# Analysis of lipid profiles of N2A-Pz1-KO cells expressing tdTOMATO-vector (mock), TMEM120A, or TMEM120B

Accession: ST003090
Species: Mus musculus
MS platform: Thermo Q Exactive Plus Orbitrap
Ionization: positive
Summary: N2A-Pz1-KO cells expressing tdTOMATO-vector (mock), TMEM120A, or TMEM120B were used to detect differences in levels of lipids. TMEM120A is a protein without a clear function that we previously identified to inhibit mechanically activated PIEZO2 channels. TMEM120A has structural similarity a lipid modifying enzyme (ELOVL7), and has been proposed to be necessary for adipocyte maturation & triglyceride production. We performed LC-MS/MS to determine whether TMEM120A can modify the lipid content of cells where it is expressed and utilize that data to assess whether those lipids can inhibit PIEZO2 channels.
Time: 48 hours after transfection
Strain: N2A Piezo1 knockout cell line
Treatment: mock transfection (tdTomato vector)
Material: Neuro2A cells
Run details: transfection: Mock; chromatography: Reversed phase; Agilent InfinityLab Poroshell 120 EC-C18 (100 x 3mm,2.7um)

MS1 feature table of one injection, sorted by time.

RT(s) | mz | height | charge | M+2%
837 | 834.656 | 3.0e5 | - | -
837 | 804.610 | 2.5e5 | - | -
837 | 504.308 | 1.9e5 | - | -
837 | 627.534 | 1.4e5 | - | -
837 | 817.552 | 1.2e5 | - | -
837 | 478.388 | 1.2e5 | - | -
837 | 678.542 | 6.4e5 | 1 | -
837 | 818.568 | 3.8e5 | - | -
837 | 905.351 | 3.6e5 | - | -
837 | 863.633 | 3.5e5 | - | -
837 | 583.512 | 2.9e5 | - | -
837 | 834.712 | 2.2e5 | - | -
837 | 366.263 | 1.9e5 | - | -
837 | 771.634 | 1.7e5 | - | -
837 | 304.248 | 1.7e5 | - | -
837 | 765.591 | 1.4e5 | - | -
838 | 540.534 | 6.2e5 | - | -
838 | 741.560 | 1.3e5 | - | -
838 | 784.620 | 2.9e5 | - | -
838 | 730.564 | 2.4e5 | - | -
838 | 845.642 | 2.0e5 | - | -
838 | 806.567 | 1.8e5 | - | -
838 | 747.259 | 1.4e5 | - | -
839 | 626.655 | 5.7e5 | 1 | -
839 | 612.639 | 3.8e5 | - | -
839 | 848.728 | 3.2e5 | - | -
839 | 547.517 | 2.5e5 | - | -
839 | 850.651 | 2.5e5 | - | -
839 | 686.555 | 1.9e5 | - | -
839 | 621.973 | 1.8e5 | - | -
839 | 584.532 | 1.4e5 | - | -
839 | 685.202 | 5.1e5 | - | -
839 | 660.540 | 4.1e5 | 1 | -
839 | 533.883 | 1.7e5 | - | -
839 | 776.579 | 1.4e5 | - | -
839 | 849.704 | 1.4e5 | - | -
839 | 745.956 | 1.3e5 | - | -
840 | 582.508 | 6.1e5 | - | -
840 | 686.199 | 4.1e5 | 1 | -
840 | 804.657 | 2.1e5 | - | -
